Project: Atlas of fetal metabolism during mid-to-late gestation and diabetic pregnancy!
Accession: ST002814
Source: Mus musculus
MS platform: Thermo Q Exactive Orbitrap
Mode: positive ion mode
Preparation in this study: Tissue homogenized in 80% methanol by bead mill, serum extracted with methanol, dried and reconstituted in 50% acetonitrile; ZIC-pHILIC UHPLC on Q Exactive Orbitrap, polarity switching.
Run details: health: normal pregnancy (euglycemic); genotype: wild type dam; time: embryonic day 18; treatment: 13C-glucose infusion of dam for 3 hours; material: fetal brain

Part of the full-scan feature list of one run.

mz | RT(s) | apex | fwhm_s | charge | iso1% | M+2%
308.0642 | 499 | 6.1e4 | 12 | - | - | -
345.0328 | 499 | 5.7e4 | 12 | - | - | -
198.0121 | 499 | 5.6e4 | 12 | - | - | -
248.0518 | 499 | 5.3e4 | 12 | - | - | -
164.0547 | 499 | 5.1e4 | 22 | - | - | -
560.0764 | 499 | 4.6e4 | 12 | - | - | -
309.0671 | 499 | 3.5e4 | 12 | - | - | -
140.0102 | 499 | 3.4e4 | 16 | - | - | -
284.0515 | 499 | 3.2e4 | 19 | - | - | -
275.0512 | 499 | 3.0e4 | 12 | - | - | -
345.1389 | 499 | 2.3e4 | 19 | - | - | -
306.0739 | 499 | 2.1e4 | 12 | - | - | -
360.0587 | 499 | 1.8e4 | 12 | - | - | -
205.0810 | 502 | 1.3e5 | 22 | - | - | -
360.1483 | 502 | 9.6e4 | 28 | - | - | -
359.0952 | 502 | 6.1e4 | 22 | - | - | -
263.0861 | 502 | 3.7e4 | 12 | - | - | -
365.1038 | 502 | 3.3e4 | 19 | - | - | -
250.9973 | 502 | 2.8e4 | 12 | - | - | -
168.0683 | 502 | 2.8e4 | 126 | - | - | -
172.0711 | 502 | 2.7e4 | 25 | - | - | -
111.0552 | 502 | 2.5e4 | 279 | - | - | -
129.0655 | 502 | 2.2e4 | 78 | - | - | -
247.0914 | 502 | 2.1e4 | 12 | - | - | -
143.0390 | 502 | 1.4e4 | 34 | - | - | -
149.0826 | 505 | 1.6e5 | 34 | - | - | -
212.0587 | 505 | 1.5e5 | 31 | - | - | -
395.1072 | 505 | 1.3e5 | 19 | - | - | -
159.1121 | 505 | 1.1e5 | 34 | - | - | -
630.0683 | 505 | 7.9e4 | 19 | - | - | -
234.0238 | 505 | 7.7e4 | 16 | - | - | -
347.0232 | 505 | 6.0e4 | 16 | - | - | -
442.1831 | 505 | 5.9e4 | 19 | - | - | -
508.1066 | 505 | 5.8e4 | 19 | - | - | -
384.0546 | 505 | 5.7e4 | 13 | - | - | -
263.0483 | 505 | 4.7e4 | 31 | - | - | -
340.0262 | 505 | 3.9e4 | 19 | - | - | -
519.1241 | 505 | 3.8e4 | 13 | - | - | -
288.1175 | 505 | 3.2e4 | 22 | - | - | -
235.1164 | 505 | 3.2e4 | 605 | - | - | -
280.1016 | 505 | 2.6e4 | 16 | - | - | -
319.1233 | 505 | 2.6e4 | 16 | - | - | -
343.1220 | 505 | 1.9e4 | 12 | - | - | -
280.2620 | 505 | 1.6e4 | 44 | - | - | -
423.1287 | 509 | 1.6e5 | 16 | - | - | -
423.0768 | 509 | 1.0e5 | 12 | - | - | -
819.1204 | 509 | 7.1e4 | 12 | - | - | -
260.0519 | 509 | 6.8e4 | 19 | - | - | -
230.1391 | 509 | 6.4e4 | 235 | - | - | -
213.0393 | 509 | 4.0e4 | 16 | - | - | -
146.9798 | 509 | 4.0e4 | 229 | - | - | -
380.1898 | 509 | 3.1e4 | 139 | - | - | -
101.0710 | 509 | 2.4e4 | 187 | - | - | -
423.1809 | 509 | 2.2e4 | 126 | - | - | -
615.1515 | 512 | 1.4e5 | 19 | 1 | 27 | -
180.0860 | 512 | 1.2e5 | 19 | - | - | -
611.0968 | 512 | 1.2e5 | 16 | 1 | 40 | 21
450.0165 | 512 | 1.2e5 | 19 | - | - | -
255.0632 | 512 | 1.1e5 | 19 | - | - | -
519.1764 | 512 | 9.2e4 | 47 | 1 | 22 | -
855.0626 | 512 | 7.8e4 | 15 | - | - | -
614.1062 | 512 | 4.9e4 | 12 | - | - | -
212.1354 | 512 | 4.6e4 | 91 | - | - | -
422.0339 | 512 | 3.7e4 | 12 | - | - | -
138.0545 | 512 | 3.7e4 | 22 | - | - | -
257.0408 | 512 | 3.7e4 | 16 | - | - | -
780.0924 | 512 | 3.1e4 | 16 | - | - | -
212.0526 | 512 | 3.0e4 | 22 | - | - | -
506.0121 | 512 | 2.5e4 | 15 | - | - | -
272.0865 | 512 | 2.3e4 | 31 | - | - | -
97.0277 | 512 | 2.3e4 | 15 | - | - | -
308.0289 | 512 | 2.2e4 | 25 | - | - | -
238.1790 | 512 | 1.9e4 | 47 | - | - | -
631.1316 | 512 | 1.9e4 | 16 | - | - | -
349.0722 | 512 | 1.7e4 | 50 | - | - | -
132.0790 | 512 | 1.6e4 | 31 | - | - | -
93.0651 | 512 | 1.5e4 | 25 | - | - | -
117.0656 | 512 | 1.4e4 | 25 | - | - | -
231.1153 | 512 | 1.4e4 | 34 | - | - | -
148.0962 | 512 | 1.4e4 | 16 | - | - | -
261.1067 | 512 | 1.3e4 | 19 | - | - | -
749.1049 | 515 | 1.6e5 | 16 | 1 | 25 | -
491.0303 | 515 | 1.4e5 | 19 | 1 | 26 | 14
466.0600 | 515 | 6.2e4 | 16 | - | - | -
212.1145 | 515 | 6.2e4 | 25 | - | - | -
494.0792 | 515 | 6.2e4 | 12 | - | - | -
468.0143 | 515 | 4.0e4 | 19 | - | - | -
450.0031 | 515 | 3.1e4 | 25 | - | - | -
106.0862 | 515 | 2.5e4 | 369 | - | - | -
239.0307 | 515 | 2.4e4 | 12 | - | - | -
347.1651 | 515 | 2.1e4 | 16 | - | - | -
640.1241 | 515 | 1.9e4 | 12 | - | - | -
100.1121 | 515 | 1.7e4 | 25 | - | - | -
244.1895 | 515 | 1.6e4 | 25 | - | - | -
262.1020 | 518 | 1.2e5 | 31 | 1 | 14 | -
146.0264 | 518 | 1.0e5 | 28 | - | - | -
175.0819 | 518 | 9.9e4 | 19 | - | - | -
136.0612 | 518 | 9.1e4 | 59 | - | - | -
142.0055 | 518 | 8.4e4 | 12 | - | - | -
212.0644 | 518 | 7.6e4 | 25 | - | - | -
890.1231 | 518 | 7.3e4 | 12 | - | - | -
422.2225 | 518 | 5.9e4 | 16 | - | - | -
212.0730 | 518 | 5.6e4 | 34 | - | - | -
383.2156 | 518 | 5.2e4 | 139 | - | - | -
382.1325 | 518 | 3.6e4 | 22 | - | - | -
262.0675 | 518 | 3.2e4 | 19 | - | - | -
148.0332 | 518 | 2.7e4 | 22 | - | - | -
308.1465 | 518 | 2.3e4 | 22 | - | - | -
214.0136 | 518 | 2.0e4 | 12 | - | - | -
279.1002 | 518 | 1.9e4 | 25 | - | - | -
335.1019 | 518 | 1.9e4 | 22 | - | - | -
212.1037 | 521 | 1.2e5 | 62 | - | - | -
851.0897 | 521 | 1.2e5 | 16 | 1 | 19 | -
213.0934 | 521 | 1.0e5 | 40 | - | - | -
141.9802 | 521 | 1.0e5 | 31 | - | - | -
245.0410 | 521 | 8.3e4 | 19 | - | - | -
235.0914 | 521 | 6.4e4 | 28 | - | - | -
142.0158 | 521 | 4.3e4 | 25 | - | - | -
992.1082 | 521 | 4.1e4 | 12 | - | - | -
719.0744 | 521 | 3.4e4 | 12 | - | - | -
382.0661 | 521 | 2.5e4 | 16 | - | - | -
309.1641 | 521 | 2.5e4 | 16 | - | - | -
156.0973 | 521 | 2.4e4 | 65 | - | - | -
284.0785 | 521 | 2.1e4 | 12 | - | - | -
469.1036 | 521 | 1.9e4 | 22 | - | - | -
386.0595 | 521 | 1.9e4 | 19 | - | - | -
213.0634 | 521 | 1.5e4 | 43 | - | - | -
150.1119 | 521 | 1.4e4 | 34 | - | - | -
462.1445 | 521 | 1.3e4 | 19 | - | - | -
847.1185 | 524 | 1.3e5 | 12 | - | - | -
220.0027 | 524 | 1.1e5 | 25 | - | - | -
110.0712 | 524 | 1.1e5 | 65 | - | - | -
143.0230 | 524 | 8.7e4 | 25 | - | - | -
635.5908 | 524 | 6.9e4 | 12 | - | - | -
319.1596 | 524 | 6.6e4 | 16 | - | - | -
778.5951 | 524 | 6.2e4 | 12 | - | - | -
646.5806 | 524 | 5.8e4 | 12 | - | - | -
271.1039 | 524 | 5.5e4 | 37 | - | - | -
576.0718 | 524 | 4.9e4 | 12 | - | - | -
205.0341 | 524 | 4.4e4 | 50 | - | - | -
728.0812 | 524 | 4.0e4 | 12 | - | - | -
789.5849 | 524 | 3.6e4 | 12 | - | - | -
205.0216 | 524 | 2.9e4 | 19 | - | - | -
262.0253 | 524 | 2.7e4 | 16 | - | - | -
220.9987 | 524 | 2.0e4 | 12 | - | - | -
278.0973 | 524 | 2.0e4 | 19 | - | - | -
284.0410 | 524 | 1.8e4 | 12 | - | - | -
270.1468 | 524 | 1.7e4 | 22 | - | - | -
142.0212 | 527 | 1.4e5 | 22 | - | - | -
142.0707 | 527 | 1.2e5 | 22 | - | - | -
446.0446 | 527 | 1.2e5 | 22 | - | - | -
221.0760 | 527 | 7.7e4 | 28 | - | - | -
343.0107 | 527 | 7.7e4 | 22 | - | - | -
141.9822 | 527 | 6.9e4 | 25 | - | - | -
466.0186 | 527 | 6.6e4 | 16 | - | - | -
142.0488 | 527 | 5.9e4 | 19 | - | - | -
142.0371 | 527 | 5.8e4 | 19 | - | - | -
494.1311 | 527 | 5.8e4 | 19 | - | - | -
587.0646 | 527 | 5.8e4 | 12 | - | - | -
232.1394 | 527 | 5.7e4 | 19 | - | - | -
146.1645 | 527 | 5.2e4 | 19 | - | - | -
142.0132 | 527 | 5.1e4 | 19 | - | - | -
290.1445 | 527 | 4.8e4 | 13 | - | - | -
142.0396 | 527 | 4.0e4 | 25 | - | - | -
327.0068 | 527 | 3.9e4 | 129 | - | - | -
449.1080 | 527 | 3.8e4 | 28 | - | - | -
157.0732 | 527 | 3.7e4 | 31 | - | - | -
209.0584 | 527 | 3.3e4 | 37 | - | - | -
312.1303 | 527 | 3.2e4 | 19 | - | - | -
191.1383 | 527 | 2.9e4 | 16 | - | - | -
245.0887 | 527 | 2.8e4 | 22 | - | - | -
246.0480 | 527 | 2.6e4 | 19 | - | - | -
431.0892 | 527 | 2.4e4 | 16 | - | - | -
151.1111 | 527 | 2.1e4 | 16 | - | - | -
349.0527 | 530 | 1.7e5 | 22 | 1 | 16 | -
233.1485 | 530 | 9.4e4 | 16 | - | - | -
219.1329 | 530 | 4.8e4 | 22 | - | - | -
490.0712 | 530 | 4.3e4 | 19 | - | - | -
304.1599 | 530 | 4.2e4 | 25 | - | - | -
142.0034 | 530 | 4.1e4 | 16 | - | - | -
125.0707 | 530 | 3.7e4 | 313 | - | - | -
137.0452 | 530 | 3.6e4 | 22 | - | - | -
364.0920 | 530 | 3.4e4 | 16 | - | - | -
401.2458 | 530 | 2.3e4 | 136 | - | - | -
217.0809 | 530 | 1.9e4 | 44 | - | - | -
663.0574 | 534 | 1.0e5 | 13 | - | - | -
247.1390 | 534 | 6.6e4 | 19 | - | - | -
559.1555 | 534 | 4.0e4 | 43 | - | - | -
277.0951 | 534 | 4.0e4 | 34 | - | - | -
409.1201 | 534 | 3.2e4 | 16 | - | - | -
262.1381 | 534 | 3.2e4 | 25 | - | - | -
535.1443 | 534 | 3.2e4 | 15 | - | - | -
305.1074 | 534 | 2.6e4 | 22 | - | - | -
212.1299 | 537 | 1.7e5 | 44 | - | - | -
130.0495 | 537 | 1.3e5 | 50 | - | - | -
335.0720 | 537 | 1.3e5 | 22 | - | - | -
149.0826 | 537 | 1.0e5 | 38 | - | - | -
639.1218 | 537 | 9.8e4 | 19 | 1 | 24 | -
142.0094 | 537 | 8.1e4 | 22 | - | - | -
465.0760 | 537 | 7.3e4 | 19 | - | - | -
522.0391 | 537 | 5.2e4 | 12 | - | - | -
422.9763 | 537 | 4.8e4 | 15 | - | - | -
380.1564 | 537 | 3.0e4 | 28 | - | - | -
476.0909 | 537 | 2.9e4 | 12 | - | - | -
403.0025 | 537 | 2.5e4 | 12 | - | - | -
179.9815 | 537 | 2.3e4 | 47 | - | - | -
291.1107 | 537 | 1.7e4 | 22 | - | - | -
233.1121 | 540 | 1.1e5 | 19 | - | - | -
248.0865 | 540 | 7.3e4 | 22 | - | - | -
308.1048 | 540 | 4.2e4 | 25 | - | - | -
543.0726 | 540 | 4.1e4 | 22 | - | - | -
502.9420 | 540 | 3.7e4 | 12 | - | - | -
184.0072 | 540 | 3.5e4 | 31 | - | - | -
179.0478 | 540 | 3.0e4 | 41 | - | - | -
122.0809 | 540 | 2.7e4 | 250 | - | - | -
646.1921 | 540 | 2.3e4 | 15 | - | - | -
136.0510 | 540 | 2.2e4 | 15 | - | - | -
284.1325 | 540 | 2.1e4 | 25 | - | - | -
224.1273 | 540 | 1.6e4 | 89 | - | - | -
121.0686 | 540 | 1.5e4 | 31 | - | - | -
212.1479 | 540 | 1.4e4 | 22 | - | - | -
618.0712 | 543 | 1.6e5 | 41 | - | - | -
205.0811 | 543 | 1.4e5 | 15 | - | - | -
188.1750 | 543 | 8.5e4 | 148 | - | - | -
522.2005 | 543 | 6.6e4 | 25 | 1 | 27 | -
459.9001 | 543 | 5.8e4 | 18 | - | - | -
112.0504 | 543 | 5.7e4 | 25 | - | - | -
299.9686 | 543 | 4.8e4 | 25 | - | - | -
88.1123 | 543 | 4.4e4 | 25 | - | - | -
261.9839 | 543 | 4.2e4 | 18 | - | - | -
279.6846 | 543 | 4.1e4 | 22 | - | - | -
308.1453 | 543 | 3.4e4 | 31 | - | - | -
244.1170 | 543 | 2.8e4 | 38 | - | - | -
329.1550 | 543 | 2.4e4 | 12 | - | - | -
202.9751 | 543 | 2.2e4 | 12 | - | - | -
240.0021 | 543 | 2.2e4 | 15 | - | - | -
190.1178 | 543 | 2.1e4 | 18 | - | - | -
346.0393 | 543 | 2.1e4 | 22 | - | - | -
212.0313 | 543 | 2.0e4 | 18 | - | - | -
359.9600 | 543 | 1.6e4 | 15 | - | - | -
182.0806 | 543 | 1.6e4 | 31 | - | - | -
354.2831 | 543 | 1.5e4 | 50 | - | - | -
617.8206 | 546 | 1.7e5 | 31 | 2 | 57 | -
402.0542 | 546 | 1.7e5 | 22 | 1 | 17 | -
212.1264 | 546 | 1.7e5 | 48 | - | - | -
588.0840 | 546 | 1.4e5 | 18 | - | - | -
389.1298 | 546 | 9.3e4 | 25 | - | - | -
98.9842 | 546 | 9.0e4 | 15 | - | - | -
617.6956 | 546 | 7.0e4 | 31 | - | - | -
181.0700 | 546 | 6.3e4 | 15 | - | - | -
212.1170 | 546 | 5.9e4 | 31 | - | - | -
562.1523 | 546 | 5.4e4 | 15 | - | - | -
203.0821 | 546 | 4.7e4 | 25 | - | - | -
545.0419 | 546 | 4.6e4 | 16 | - | - | -
212.0775 | 546 | 4.4e4 | 104 | - | - | -
379.9343 | 546 | 4.4e4 | 22 | - | - | -
457.9238 | 546 | 4.3e4 | 22 | - | - | -
207.0047 | 546 | 3.8e4 | 15 | - | - | -
109.0284 | 546 | 3.6e4 | 15 | - | - | -
686.0605 | 546 | 3.4e4 | 12 | - | - | -
333.0848 | 546 | 3.1e4 | 34 | - | - | -
132.1015 | 546 | 2.8e4 | 205 | - | - | -
116.0106 | 546 | 2.5e4 | 12 | - | - | -
233.0580 | 546 | 2.5e4 | 34 | - | - | -
247.0468 | 546 | 2.4e4 | 15 | - | - | -
549.2861 | 546 | 2.4e4 | 25 | - | - | -
353.9187 | 546 | 2.3e4 | 16 | - | - | -
706.6527 | 546 | 2.3e4 | 37 | - | - | -
705.7938 | 546 | 2.2e4 | 25 | - | - | -
260.0431 | 546 | 2.2e4 | 19 | - | - | -
416.8581 | 546 | 2.1e4 | 16 | - | - | -
211.8484 | 546 | 2.1e4 | 69 | - | - | -
433.8847 | 546 | 2.0e4 | 12 | - | - | -
76.0212 | 546 | 1.8e4 | 28 | - | - | -
171.0874 | 546 | 1.8e4 | 44 | - | - | -
332.1839 | 546 | 1.8e4 | 127 | - | - | -
166.0857 | 546 | 1.8e4 | 127 | - | - | -
150.0578 | 546 | 1.5e4 | 44 | - | - | -
150.0544 | 546 | 1.4e4 | 12 | - | - | -
77.0217 | 546 | 1.4e4 | 25 | - | - | -
617.9462 | 549 | 1.7e5 | 41 | 2 | 39 | -
194.1168 | 549 | 1.2e5 | 145 | - | - | -
285.1196 | 549 | 1.1e5 | 22 | - | - | -
414.8823 | 549 | 6.2e4 | 22 | - | - | -
228.1222 | 549 | 5.5e4 | 86 | - | - | -
706.5091 | 549 | 4.7e4 | 28 | - | - | -
198.0757 | 549 | 4.4e4 | 19 | - | - | -
158.0805 | 549 | 4.4e4 | 126 | - | - | -
308.1079 | 549 | 4.2e4 | 28 | - | - | -
386.1446 | 549 | 4.2e4 | 15 | - | - | -
140.0102 | 549 | 3.8e4 | 15 | - | - | -
469.0477 | 549 | 3.5e4 | 16 | - | - | -
336.8925 | 549 | 3.3e4 | 22 | - | - | -
285.0918 | 549 | 3.0e4 | 25 | - | - | -
110.0793 | 549 | 2.6e4 | 31 | - | - | -
618.5726 | 549 | 2.5e4 | 47 | - | - | -
152.0700 | 549 | 2.4e4 | 19 | - | - | -
210.0602 | 549 | 2.4e4 | 19 | - | - | -
549.5088 | 549 | 2.3e4 | 31 | - | - | -
549.3974 | 549 | 2.1e4 | 44 | - | - | -
276.0731 | 549 | 2.1e4 | 25 | - | - | -
93.0652 | 549 | 1.9e4 | 50 | - | - | -
280.0685 | 549 | 1.8e4 | 22 | - | - | -
287.0316 | 549 | 1.8e4 | 12 | - | - | -
337.1141 | 549 | 1.7e4 | 19 | - | - | -
172.1094 | 549 | 1.7e4 | 31 | - | - | -
120.9658 | 549 | 1.7e4 | 15 | - | - | -
481.0777 | 549 | 1.6e4 | 12 | - | - | -
249.0455 | 549 | 1.5e4 | 12 | - | - | -
281.0721 | 549 | 1.4e4 | 19 | - | - | -
170.1282 | 549 | 1.3e4 | 32 | - | - | -
414.9691 | 549 | 1.3e4 | 16 | - | - | -
226.1067 | 549 | 1.3e4 | 47 | - | - | -
618.1965 | 552 | 1.5e5 | 38 | - | - | -
109.0760 | 552 | 1.2e5 | 25 | - | - | -
282.0993 | 552 | 8.0e4 | 31 | - | - | -
706.0800 | 552 | 7.8e4 | 31 | - | - | -
705.9370 | 552 | 7.4e4 | 28 | - | - | -
706.3667 | 552 | 6.5e4 | 37 | - | - | -
212.0738 | 552 | 6.1e4 | 28 | - | - | -
432.0644 | 552 | 4.6e4 | 16 | - | - | -
212.1107 | 552 | 4.5e4 | 50 | - | - | -
256.9265 | 552 | 4.3e4 | 28 | - | - | -
160.0962 | 552 | 3.9e4 | 226 | - | - | -
176.9609 | 552 | 3.8e4 | 37 | - | - | -
212.1209 | 552 | 3.4e4 | 25 | - | - | -
212.0691 | 552 | 3.4e4 | 25 | - | - | -
264.0461 | 552 | 3.0e4 | 19 | - | - | -
267.0556 | 552 | 2.8e4 | 13 | - | - | -
484.1143 | 552 | 2.6e4 | 13 | - | - | -
358.8743 | 552 | 2.6e4 | 22 | - | - | -
304.0584 | 552 | 2.4e4 | 16 | - | - | -
496.9687 | 552 | 2.4e4 | 22 | - | - | -
298.9916 | 552 | 2.3e4 | 12 | - | - | -
301.0692 | 552 | 2.3e4 | 28 | - | - | -
184.0561 | 552 | 2.1e4 | 22 | - | - | -
309.0139 | 552 | 2.1e4 | 16 | - | - | -
212.3408 | 552 | 2.0e4 | 85 | - | - | -
221.0108 | 552 | 1.8e4 | 13 | - | - | -
227.2218 | 552 | 1.4e4 | 31 | - | - | -
246.0354 | 552 | 1.4e4 | 15 | - | - | -
189.1224 | 552 | 1.1e4 | 35 | - | - | -
313.0279 | 555 | 1.0e5 | 16 | 1 | 27 | -
353.1323 | 555 | 9.0e4 | 19 | - | - | -
706.2233 | 555 | 7.8e4 | 41 | - | - | -
219.0045 | 555 | 7.7e4 | 19 | - | - | -
303.0461 | 555 | 7.5e4 | 22 | 1 | 22 | 20
308.0742 | 555 | 7.5e4 | 19 | - | - | -
274.0389 | 555 | 6.6e4 | 13 | - | - | -
291.0461 | 555 | 5.8e4 | 22 | - | - | -
237.0149 | 555 | 5.2e4 | 19 | - | - | -
275.0427 | 555 | 4.8e4 | 16 | - | - | -
398.9922 | 555 | 4.3e4 | 25 | - | - | -
276.0458 | 555 | 3.5e4 | 16 | - | - | -
329.0031 | 555 | 3.4e4 | 102 | - | - | -
220.0078 | 555 | 3.2e4 | 13 | - | - | -
250.0372 | 555 | 3.0e4 | 19 | - | - | -
308.1505 | 555 | 3.0e4 | 35 | - | - | -
278.9085 | 555 | 2.9e4 | 25 | - | - | -
290.0625 | 555 | 2.9e4 | 16 | - | - | -
347.1656 | 555 | 2.8e4 | 19 | - | - | -
309.1642 | 555 | 2.6e4 | 25 | - | - | -
171.1372 | 555 | 2.4e4 | 80 | - | - | -
218.1237 | 555 | 2.1e4 | 22 | - | - | -
512.9462 | 555 | 2.1e4 | 22 | - | - | -
171.0046 | 555 | 1.7e4 | 16 | - | - | -
321.0563 | 558 | 4.0e4 | 19 | - | - | -
343.0384 | 558 | 3.4e4 | 16 | - | - | -
332.0522 | 558 | 2.7e4 | 28 | - | - | -
261.1194 | 558 | 2.7e4 | 63 | - | - | -
301.0153 | 558 | 2.2e4 | 25 | - | - | -
165.1128 | 558 | 2.1e4 | 126 | - | - | -
231.0101 | 562 | 1.5e5 | 22 | - | - | -
184.0473 | 562 | 4.8e4 | 47 | - | - | -
346.1232 | 562 | 4.1e4 | 25 | - | - | -
294.1387 | 562 | 3.7e4 | 16 | - | - | -
240.9242 | 562 | 3.4e4 | 28 | - | - | -
246.9841 | 562 | 2.9e4 | 16 | - | - | -
596.0589 | 562 | 2.6e4 | 61 | - | - | -
161.1278 | 562 | 2.3e4 | 25 | - | - | -
148.0962 | 562 | 1.5e4 | 63 | - | - | -
587.0963 | 565 | 1.7e5 | 16 | 1 | 45 | -
590.1064 | 565 | 1.0e5 | 16 | 1 | 17 | -
226.0548 | 565 | 8.7e4 | 38 | - | - | -
589.0417 | 565 | 7.0e4 | 16 | - | - | -
212.1759 | 565 | 6.8e4 | 19 | - | - | -
212.0103 | 565 | 6.5e4 | 51 | - | - | -
333.0580 | 565 | 6.0e4 | 22 | - | - | -
205.1177 | 565 | 5.5e4 | 19 | - | - | -
589.1031 | 565 | 5.4e4 | 16 | - | - | -
316.0313 | 565 | 3.8e4 | 19 | - | - | -
665.0363 | 565 | 3.7e4 | 16 | - | - | -
198.0268 | 565 | 3.6e4 | 13 | - | - | -
708.0781 | 565 | 2.8e4 | 13 | - | - | -
319.1596 | 565 | 2.7e4 | 16 | - | - | -
502.9842 | 565 | 2.4e4 | 22 | - | - | -
214.9701 | 565 | 2.4e4 | 63 | - | - | -
289.1130 | 565 | 2.3e4 | 44 | - | - | -
145.1330 | 565 | 2.0e4 | 25 | - | - | -
243.1362 | 565 | 1.9e4 | 38 | - | - | -
